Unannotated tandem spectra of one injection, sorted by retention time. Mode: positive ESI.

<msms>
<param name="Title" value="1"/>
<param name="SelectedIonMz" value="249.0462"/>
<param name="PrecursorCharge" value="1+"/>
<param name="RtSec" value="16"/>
<ms2>
  <ion mz="101.0083" intensity="47"/>
  <ion mz="112.8957" intensity="38"/>
  <ion mz="119.0189" intensity="115"/>
  <ion mz="129.0032" intensity="546"/>
  <ion mz="131.0189" intensity="83"/>
  <ion mz="143.0189" intensity="401"/>
  <ion mz="147.0138" intensity="999"/>
  <ion mz="155.0189" intensity="375"/>
  <ion mz="159.0138" intensity="266"/>
  <ion mz="161.0295" intensity="285"/>
  <ion mz="171.0138" intensity="156"/>
  <ion mz="173.0295" intensity="382"/>
  <ion mz="177.0244" intensity="214"/>
  <ion mz="180.8941" intensity="95"/>
  <ion mz="183.0140" intensity="58"/>
  <ion mz="185.0294" intensity="81"/>
  <ion mz="189.0244" intensity="554"/>
  <ion mz="191.0402" intensity="44"/>
  <ion mz="207.0348" intensity="57"/>
  <ion mz="221.0508" intensity="98"/>
  <ion mz="231.0351" intensity="46"/>
  <ion mz="249.0456" intensity="588"/>
</ms2>
</msms>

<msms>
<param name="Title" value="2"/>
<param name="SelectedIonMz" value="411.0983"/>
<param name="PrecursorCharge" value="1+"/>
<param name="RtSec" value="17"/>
<ms2>
  <ion mz="143.0186" intensity="259"/>
  <ion mz="147.0139" intensity="84"/>
  <ion mz="155.0188" intensity="123"/>
  <ion mz="161.0290" intensity="117"/>
  <ion mz="167.0195" intensity="157"/>
  <ion mz="173.0295" intensity="149"/>
  <ion mz="185.0133" intensity="68"/>
  <ion mz="185.0292" intensity="423"/>
  <ion mz="187.0459" intensity="66"/>
  <ion mz="189.0249" intensity="134"/>
  <ion mz="203.0410" intensity="85"/>
  <ion mz="227.0405" intensity="372"/>
  <ion mz="231.0356" intensity="285"/>
  <ion mz="245.0508" intensity="999"/>
  <ion mz="249.0463" intensity="81"/>
  <ion mz="263.0612" intensity="120"/>
  <ion mz="275.0612" intensity="129"/>
  <ion mz="291.0033" intensity="106"/>
  <ion mz="291.0566" intensity="842"/>
  <ion mz="305.0719" intensity="280"/>
  <ion mz="351.0775" intensity="89"/>
  <ion mz="379.0831" intensity="62"/>
</ms2>
</msms>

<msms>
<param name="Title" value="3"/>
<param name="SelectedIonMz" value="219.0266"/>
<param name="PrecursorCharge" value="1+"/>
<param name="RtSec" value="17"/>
<ms2>
  <ion mz="56.9653" intensity="40"/>
  <ion mz="84.0809" intensity="77"/>
  <ion mz="86.0966" intensity="49"/>
  <ion mz="98.9754" intensity="274"/>
  <ion mz="101.0085" intensity="56"/>
  <ion mz="116.9858" intensity="255"/>
  <ion mz="119.0191" intensity="158"/>
  <ion mz="129.0032" intensity="465"/>
  <ion mz="130.0863" intensity="46"/>
  <ion mz="134.9964" intensity="195"/>
  <ion mz="143.0190" intensity="208"/>
  <ion mz="147.0138" intensity="999"/>
  <ion mz="158.9962" intensity="66"/>
  <ion mz="159.0141" intensity="262"/>
  <ion mz="159.0491" intensity="62"/>
  <ion mz="161.0297" intensity="151"/>
  <ion mz="170.0300" intensity="52"/>
  <ion mz="173.0296" intensity="85"/>
  <ion mz="177.0073" intensity="82"/>
  <ion mz="177.0245" intensity="235"/>
  <ion mz="194.9249" intensity="46"/>
  <ion mz="219.0290" intensity="80"/>
</ms2>
</msms>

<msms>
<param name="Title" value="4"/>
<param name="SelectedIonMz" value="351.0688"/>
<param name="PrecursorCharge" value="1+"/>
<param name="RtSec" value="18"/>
<ms2>
  <ion mz="69.0335" intensity="56"/>
  <ion mz="98.9754" intensity="81"/>
  <ion mz="143.0191" intensity="83"/>
  <ion mz="145.0343" intensity="69"/>
  <ion mz="155.0185" intensity="75"/>
  <ion mz="157.0345" intensity="197"/>
  <ion mz="161.0110" intensity="82"/>
  <ion mz="169.0338" intensity="81"/>
  <ion mz="170.9969" intensity="147"/>
  <ion mz="173.0290" intensity="122"/>
  <ion mz="175.0447" intensity="98"/>
  <ion mz="185.0292" intensity="96"/>
  <ion mz="189.0076" intensity="213"/>
  <ion mz="197.0255" intensity="63"/>
  <ion mz="207.0173" intensity="104"/>
  <ion mz="213.0075" intensity="157"/>
  <ion mz="219.0500" intensity="70"/>
  <ion mz="231.0157" intensity="110"/>
  <ion mz="231.0367" intensity="289"/>
  <ion mz="257.7586" intensity="60"/>
  <ion mz="277.0411" intensity="71"/>
  <ion mz="351.0654" intensity="999"/>
</ms2>
</msms>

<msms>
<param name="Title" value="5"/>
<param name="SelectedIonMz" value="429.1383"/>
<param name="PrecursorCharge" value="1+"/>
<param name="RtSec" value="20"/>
<ms2>
  <ion mz="59.0415" intensity="29"/>
  <ion mz="94.8563" intensity="34"/>
  <ion mz="205.0469" intensity="124"/>
  <ion mz="236.9365" intensity="130"/>
  <ion mz="267.0841" intensity="212"/>
  <ion mz="348.9753" intensity="36"/>
  <ion mz="429.1365" intensity="999"/>
</ms2>
</msms>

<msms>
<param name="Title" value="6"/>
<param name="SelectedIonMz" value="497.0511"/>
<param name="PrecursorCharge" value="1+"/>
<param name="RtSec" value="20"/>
<ms2>
  <ion mz="158.9970" intensity="46"/>
  <ion mz="170.9964" intensity="52"/>
  <ion mz="172.9525" intensity="61"/>
  <ion mz="177.0077" intensity="35"/>
  <ion mz="189.0070" intensity="49"/>
  <ion mz="196.9521" intensity="63"/>
  <ion mz="214.9638" intensity="297"/>
  <ion mz="215.7817" intensity="26"/>
  <ion mz="219.0181" intensity="40"/>
  <ion mz="226.9622" intensity="57"/>
  <ion mz="229.9558" intensity="26"/>
  <ion mz="232.9736" intensity="27"/>
  <ion mz="237.0280" intensity="43"/>
  <ion mz="244.9690" intensity="134"/>
  <ion mz="256.9664" intensity="55"/>
  <ion mz="274.9774" intensity="91"/>
  <ion mz="306.2158" intensity="27"/>
  <ion mz="316.9872" intensity="999"/>
  <ion mz="334.9959" intensity="814"/>
  <ion mz="358.0098" intensity="60"/>
  <ion mz="458.6835" intensity="29"/>
</ms2>
</msms>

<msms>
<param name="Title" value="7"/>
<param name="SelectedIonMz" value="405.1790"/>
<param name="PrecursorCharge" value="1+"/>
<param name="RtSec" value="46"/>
<ms2>
  <ion mz="87.9438" intensity="25"/>
  <ion mz="166.1230" intensity="30"/>
  <ion mz="199.0638" intensity="300"/>
  <ion mz="217.0748" intensity="490"/>
  <ion mz="227.0590" intensity="140"/>
  <ion mz="235.0848" intensity="56"/>
  <ion mz="245.0699" intensity="999"/>
  <ion mz="263.0797" intensity="149"/>
  <ion mz="301.1661" intensity="29"/>
  <ion mz="341.1626" intensity="61"/>
  <ion mz="359.1749" intensity="96"/>
</ms2>
</msms>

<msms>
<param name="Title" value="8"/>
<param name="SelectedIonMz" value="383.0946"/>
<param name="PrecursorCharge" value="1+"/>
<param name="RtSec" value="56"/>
<ms2>
  <ion mz="74.8777" intensity="64"/>
  <ion mz="86.8979" intensity="75"/>
  <ion mz="185.0418" intensity="338"/>
  <ion mz="221.0429" intensity="163"/>
  <ion mz="252.0450" intensity="82"/>
  <ion mz="275.1129" intensity="75"/>
  <ion mz="383.0926" intensity="999"/>
</ms2>
</msms>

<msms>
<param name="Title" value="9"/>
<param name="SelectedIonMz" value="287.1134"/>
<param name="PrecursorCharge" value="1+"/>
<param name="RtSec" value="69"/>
<ms2>
  <ion mz="60.0560" intensity="71"/>
  <ion mz="107.0255" intensity="55"/>
  <ion mz="139.9798" intensity="61"/>
  <ion mz="158.0927" intensity="67"/>
  <ion mz="182.1547" intensity="145"/>
  <ion mz="195.7841" intensity="66"/>
  <ion mz="241.0748" intensity="238"/>
  <ion mz="259.0865" intensity="150"/>
  <ion mz="287.1136" intensity="999"/>
</ms2>
</msms>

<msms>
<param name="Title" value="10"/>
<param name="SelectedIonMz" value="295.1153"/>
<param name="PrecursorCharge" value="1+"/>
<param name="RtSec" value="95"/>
<ms2>
  <ion mz="59.9321" intensity="42"/>
  <ion mz="73.0386" intensity="40"/>
  <ion mz="84.9598" intensity="49"/>
  <ion mz="150.0779" intensity="136"/>
  <ion mz="193.8129" intensity="41"/>
  <ion mz="193.9186" intensity="50"/>
  <ion mz="255.8332" intensity="44"/>
  <ion mz="295.1156" intensity="999"/>
</ms2>
</msms>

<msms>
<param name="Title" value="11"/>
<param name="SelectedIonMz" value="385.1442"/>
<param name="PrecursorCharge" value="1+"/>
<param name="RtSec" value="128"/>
<ms2>
  <ion mz="115.0695" intensity="25"/>
  <ion mz="123.9917" intensity="26"/>
  <ion mz="167.0700" intensity="105"/>
  <ion mz="367.2088" intensity="49"/>
  <ion mz="385.1432" intensity="999"/>
</ms2>
</msms>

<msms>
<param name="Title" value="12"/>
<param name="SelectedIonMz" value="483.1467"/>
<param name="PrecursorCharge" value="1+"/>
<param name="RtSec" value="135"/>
<ms2>
  <ion mz="65.0934" intensity="37"/>
  <ion mz="329.0832" intensity="101"/>
  <ion mz="338.0339" intensity="51"/>
  <ion mz="407.8306" intensity="45"/>
  <ion mz="421.1474" intensity="151"/>
  <ion mz="483.1464" intensity="999"/>
</ms2>
</msms>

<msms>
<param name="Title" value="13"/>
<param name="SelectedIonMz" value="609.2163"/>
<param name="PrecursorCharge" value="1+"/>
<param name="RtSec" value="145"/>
<ms2>
  <ion mz="189.0523" intensity="999"/>
  <ion mz="190.0604" intensity="133"/>
  <ion mz="238.9773" intensity="68"/>
  <ion mz="243.0833" intensity="985"/>
  <ion mz="261.1090" intensity="390"/>
  <ion mz="279.1201" intensity="85"/>
  <ion mz="319.3224" intensity="79"/>
  <ion mz="576.2175" intensity="548"/>
</ms2>
</msms>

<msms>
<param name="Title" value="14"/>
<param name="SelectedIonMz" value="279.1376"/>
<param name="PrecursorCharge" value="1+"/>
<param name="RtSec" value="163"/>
<ms2>
  <ion mz="79.0546" intensity="22"/>
  <ion mz="81.0703" intensity="31"/>
  <ion mz="107.0496" intensity="30"/>
  <ion mz="109.0650" intensity="32"/>
  <ion mz="131.0490" intensity="54"/>
  <ion mz="132.0576" intensity="37"/>
  <ion mz="135.0810" intensity="24"/>
  <ion mz="197.0602" intensity="22"/>
  <ion mz="199.0758" intensity="47"/>
  <ion mz="205.0666" intensity="22"/>
  <ion mz="211.0752" intensity="96"/>
  <ion mz="219.0817" intensity="56"/>
  <ion mz="223.0757" intensity="116"/>
  <ion mz="223.1110" intensity="45"/>
  <ion mz="225.0910" intensity="64"/>
  <ion mz="233.0971" intensity="49"/>
  <ion mz="237.0910" intensity="340"/>
  <ion mz="238.1001" intensity="24"/>
  <ion mz="250.1009" intensity="21"/>
  <ion mz="251.1066" intensity="60"/>
  <ion mz="261.1280" intensity="276"/>
  <ion mz="279.1397" intensity="999"/>
</ms2>
</msms>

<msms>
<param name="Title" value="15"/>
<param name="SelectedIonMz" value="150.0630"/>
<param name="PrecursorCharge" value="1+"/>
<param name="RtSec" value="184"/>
<ms2>
  <ion mz="95.0488" intensity="11"/>
  <ion mz="96.0522" intensity="19"/>
  <ion mz="105.0332" intensity="216"/>
  <ion mz="106.0365" intensity="734"/>
  <ion mz="150.0627" intensity="999"/>
</ms2>
</msms>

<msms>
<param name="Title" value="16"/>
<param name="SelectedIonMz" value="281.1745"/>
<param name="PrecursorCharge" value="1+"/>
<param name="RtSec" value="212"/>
<ms2>
  <ion mz="71.0495" intensity="407"/>
  <ion mz="81.0701" intensity="119"/>
  <ion mz="99.0440" intensity="147"/>
  <ion mz="99.0803" intensity="132"/>
  <ion mz="107.0856" intensity="160"/>
  <ion mz="109.1013" intensity="146"/>
  <ion mz="125.0960" intensity="139"/>
  <ion mz="127.1118" intensity="999"/>
  <ion mz="133.1015" intensity="129"/>
  <ion mz="135.0807" intensity="122"/>
  <ion mz="137.0959" intensity="161"/>
  <ion mz="149.0958" intensity="152"/>
  <ion mz="151.1115" intensity="192"/>
  <ion mz="155.1066" intensity="498"/>
  <ion mz="159.0810" intensity="196"/>
  <ion mz="165.0909" intensity="146"/>
  <ion mz="177.0911" intensity="583"/>
  <ion mz="195.1015" intensity="212"/>
  <ion mz="245.1540" intensity="498"/>
  <ion mz="263.1270" intensity="121"/>
  <ion mz="263.1643" intensity="336"/>
  <ion mz="281.1725" intensity="977"/>
</ms2>
</msms>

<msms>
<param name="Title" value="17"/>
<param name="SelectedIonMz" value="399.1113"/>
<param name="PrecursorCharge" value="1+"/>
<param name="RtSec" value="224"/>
<ms2>
  <ion mz="56.9653" intensity="18"/>
  <ion mz="59.0496" intensity="34"/>
  <ion mz="81.0699" intensity="21"/>
  <ion mz="93.0693" intensity="19"/>
  <ion mz="95.0858" intensity="22"/>
  <ion mz="99.0443" intensity="29"/>
  <ion mz="105.0344" intensity="19"/>
  <ion mz="107.0856" intensity="24"/>
  <ion mz="109.1012" intensity="22"/>
  <ion mz="120.9081" intensity="19"/>
  <ion mz="123.0800" intensity="23"/>
  <ion mz="125.0961" intensity="29"/>
  <ion mz="160.9916" intensity="31"/>
  <ion mz="179.0014" intensity="158"/>
  <ion mz="197.0120" intensity="999"/>
  <ion mz="215.0226" intensity="385"/>
  <ion mz="220.0277" intensity="35"/>
  <ion mz="237.0430" intensity="39"/>
  <ion mz="295.0851" intensity="250"/>
  <ion mz="313.0944" intensity="42"/>
  <ion mz="386.1429" intensity="20"/>
  <ion mz="399.1101" intensity="479"/>
</ms2>
</msms>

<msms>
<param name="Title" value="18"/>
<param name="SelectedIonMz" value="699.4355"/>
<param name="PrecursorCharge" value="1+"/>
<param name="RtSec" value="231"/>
<ms2>
  <ion mz="55.0546" intensity="16"/>
  <ion mz="79.0543" intensity="22"/>
  <ion mz="81.0336" intensity="33"/>
  <ion mz="83.0491" intensity="32"/>
  <ion mz="87.0438" intensity="18"/>
  <ion mz="89.0596" intensity="31"/>
  <ion mz="93.0696" intensity="30"/>
  <ion mz="95.0488" intensity="19"/>
  <ion mz="139.9212" intensity="19"/>
  <ion mz="188.7795" intensity="17"/>
  <ion mz="229.0742" intensity="140"/>
  <ion mz="247.0858" intensity="73"/>
  <ion mz="251.0954" intensity="20"/>
  <ion mz="269.1051" intensity="103"/>
  <ion mz="287.1179" intensity="20"/>
  <ion mz="293.3037" intensity="20"/>
  <ion mz="333.1739" intensity="46"/>
  <ion mz="351.1840" intensity="119"/>
  <ion mz="369.1948" intensity="999"/>
  <ion mz="369.4308" intensity="22"/>
  <ion mz="387.2058" intensity="215"/>
  <ion mz="602.2454" intensity="19"/>
</ms2>
</msms>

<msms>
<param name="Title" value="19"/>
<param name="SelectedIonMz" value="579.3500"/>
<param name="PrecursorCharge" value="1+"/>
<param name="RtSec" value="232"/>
<ms2>
  <ion mz="53.9890" intensity="54"/>
  <ion mz="60.9915" intensity="64"/>
  <ion mz="63.0236" intensity="61"/>
  <ion mz="89.0599" intensity="320"/>
  <ion mz="149.0588" intensity="72"/>
  <ion mz="164.9948" intensity="76"/>
  <ion mz="265.1467" intensity="91"/>
  <ion mz="278.0638" intensity="80"/>
  <ion mz="363.3119" intensity="79"/>
  <ion mz="379.2147" intensity="101"/>
  <ion mz="437.2510" intensity="142"/>
  <ion mz="442.4778" intensity="80"/>
  <ion mz="463.2655" intensity="219"/>
  <ion mz="521.3068" intensity="153"/>
  <ion mz="539.9896" intensity="82"/>
  <ion mz="579.3489" intensity="999"/>
</ms2>
</msms>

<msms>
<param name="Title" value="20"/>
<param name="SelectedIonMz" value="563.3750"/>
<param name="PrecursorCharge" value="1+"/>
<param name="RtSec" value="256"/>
<ms2>
  <ion mz="56.0144" intensity="30"/>
  <ion mz="60.0801" intensity="38"/>
  <ion mz="63.9870" intensity="32"/>
  <ion mz="348.6952" intensity="42"/>
  <ion mz="363.2168" intensity="101"/>
  <ion mz="421.2535" intensity="45"/>
  <ion mz="447.2719" intensity="147"/>
  <ion mz="505.3179" intensity="49"/>
  <ion mz="526.6129" intensity="43"/>
  <ion mz="563.3684" intensity="999"/>
</ms2>
</msms>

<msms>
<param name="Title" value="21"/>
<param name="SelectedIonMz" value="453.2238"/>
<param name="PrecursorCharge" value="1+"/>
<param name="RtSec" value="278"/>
<ms2>
  <ion mz="79.0544" intensity="295"/>
  <ion mz="81.0698" intensity="12"/>
  <ion mz="123.0798" intensity="11"/>
  <ion mz="149.0359" intensity="54"/>
  <ion mz="149.0600" intensity="35"/>
  <ion mz="161.0362" intensity="999"/>
  <ion mz="179.0467" intensity="39"/>
  <ion mz="197.1896" intensity="11"/>
  <ion mz="205.0992" intensity="23"/>
  <ion mz="217.0989" intensity="143"/>
  <ion mz="221.0575" intensity="29"/>
  <ion mz="233.0776" intensity="11"/>
  <ion mz="235.1110" intensity="17"/>
  <ion mz="239.0678" intensity="36"/>
  <ion mz="273.1619" intensity="66"/>
  <ion mz="277.1190" intensity="39"/>
  <ion mz="281.0775" intensity="14"/>
  <ion mz="295.1309" intensity="31"/>
  <ion mz="333.1830" intensity="29"/>
  <ion mz="337.1418" intensity="20"/>
  <ion mz="381.0952" intensity="17"/>
  <ion mz="393.2029" intensity="21"/>
</ms2>
</msms>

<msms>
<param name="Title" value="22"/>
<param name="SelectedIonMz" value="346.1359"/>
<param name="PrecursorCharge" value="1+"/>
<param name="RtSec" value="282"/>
<ms2>
  <ion mz="56.9653" intensity="149"/>
  <ion mz="136.9219" intensity="63"/>
  <ion mz="154.9321" intensity="213"/>
  <ion mz="172.0155" intensity="14"/>
  <ion mz="172.9428" intensity="897"/>
  <ion mz="190.9533" intensity="999"/>
  <ion mz="195.9586" intensity="51"/>
  <ion mz="208.9633" intensity="40"/>
  <ion mz="213.9691" intensity="29"/>
  <ion mz="243.1637" intensity="29"/>
  <ion mz="261.1711" intensity="19"/>
  <ion mz="305.1085" intensity="21"/>
  <ion mz="311.3327" intensity="16"/>
  <ion mz="323.1197" intensity="147"/>
  <ion mz="341.1307" intensity="595"/>
</ms2>
</msms>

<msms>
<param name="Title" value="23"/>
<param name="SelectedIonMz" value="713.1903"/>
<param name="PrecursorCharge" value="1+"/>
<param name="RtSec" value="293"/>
<ms2>
  <ion mz="67.9326" intensity="12"/>
  <ion mz="91.9066" intensity="22"/>
  <ion mz="105.0335" intensity="46"/>
  <ion mz="118.0639" intensity="13"/>
  <ion mz="149.0597" intensity="269"/>
  <ion mz="179.0014" intensity="41"/>
  <ion mz="197.0120" intensity="276"/>
  <ion mz="205.1039" intensity="13"/>
  <ion mz="215.0228" intensity="136"/>
  <ion mz="249.0427" intensity="16"/>
  <ion mz="266.7990" intensity="16"/>
  <ion mz="267.0536" intensity="168"/>
  <ion mz="285.0645" intensity="54"/>
  <ion mz="371.0802" intensity="148"/>
  <ion mz="389.0900" intensity="17"/>
  <ion mz="399.0750" intensity="999"/>
  <ion mz="400.0792" intensity="24"/>
  <ion mz="417.0848" intensity="111"/>
</ms2>
</msms>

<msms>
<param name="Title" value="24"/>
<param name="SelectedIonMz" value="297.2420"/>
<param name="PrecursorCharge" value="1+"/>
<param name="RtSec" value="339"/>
<ms2>
  <ion mz="57.0704" intensity="358"/>
  <ion mz="67.0546" intensity="374"/>
  <ion mz="69.0702" intensity="95"/>
  <ion mz="81.0701" intensity="605"/>
  <ion mz="83.0856" intensity="95"/>
  <ion mz="93.0700" intensity="104"/>
  <ion mz="95.0855" intensity="529"/>
  <ion mz="97.1012" intensity="85"/>
  <ion mz="107.0856" intensity="106"/>
  <ion mz="109.1012" intensity="466"/>
  <ion mz="121.1012" intensity="107"/>
  <ion mz="123.1168" intensity="239"/>
  <ion mz="127.1117" intensity="173"/>
  <ion mz="135.1169" intensity="144"/>
  <ion mz="137.1325" intensity="80"/>
  <ion mz="153.1273" intensity="83"/>
  <ion mz="155.1430" intensity="79"/>
  <ion mz="169.1224" intensity="999"/>
  <ion mz="183.1380" intensity="118"/>
  <ion mz="261.2212" intensity="71"/>
  <ion mz="279.2321" intensity="334"/>
  <ion mz="297.2402" intensity="822"/>
</ms2>
</msms>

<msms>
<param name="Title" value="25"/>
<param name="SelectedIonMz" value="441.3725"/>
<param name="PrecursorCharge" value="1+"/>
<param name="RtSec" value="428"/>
<ms2>
  <ion mz="69.0703" intensity="98"/>
  <ion mz="81.0701" intensity="137"/>
  <ion mz="93.0699" intensity="94"/>
  <ion mz="95.0857" intensity="315"/>
  <ion mz="107.0858" intensity="191"/>
  <ion mz="109.1012" intensity="268"/>
  <ion mz="119.0858" intensity="116"/>
  <ion mz="121.1012" intensity="181"/>
  <ion mz="123.1169" intensity="189"/>
  <ion mz="133.1013" intensity="97"/>
  <ion mz="147.1170" intensity="91"/>
  <ion mz="149.1328" intensity="158"/>
  <ion mz="161.1325" intensity="122"/>
  <ion mz="163.1484" intensity="89"/>
  <ion mz="189.1639" intensity="105"/>
  <ion mz="203.1798" intensity="285"/>
  <ion mz="205.1590" intensity="86"/>
  <ion mz="215.1801" intensity="106"/>
  <ion mz="217.1964" intensity="126"/>
  <ion mz="345.2794" intensity="151"/>
  <ion mz="423.3622" intensity="224"/>
  <ion mz="441.3770" intensity="999"/>
</ms2>
</msms>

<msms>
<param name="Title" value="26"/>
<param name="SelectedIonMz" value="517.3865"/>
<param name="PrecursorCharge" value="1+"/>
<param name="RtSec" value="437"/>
<ms2>
  <ion mz="59.0498" intensity="81"/>
  <ion mz="95.0715" intensity="62"/>
  <ion mz="121.1251" intensity="67"/>
  <ion mz="140.0518" intensity="62"/>
  <ion mz="235.1311" intensity="103"/>
  <ion mz="261.1460" intensity="999"/>
  <ion mz="291.9361" intensity="68"/>
  <ion mz="344.8722" intensity="74"/>
  <ion mz="380.6942" intensity="76"/>
  <ion mz="517.3898" intensity="642"/>
</ms2>
</msms>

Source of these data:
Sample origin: Homo sapiens
Mass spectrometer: Q Exactive
Preparation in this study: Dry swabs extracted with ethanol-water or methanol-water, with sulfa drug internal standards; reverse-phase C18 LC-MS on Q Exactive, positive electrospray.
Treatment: bacteriophage therapy with antibiotics
Clinical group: Staphylococcus aureus device infection
Method: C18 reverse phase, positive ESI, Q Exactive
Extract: ethanol-water (1:1)
Time: day 8
Material: nasal cavity swab
Dataset: Bacteriophage
Accession: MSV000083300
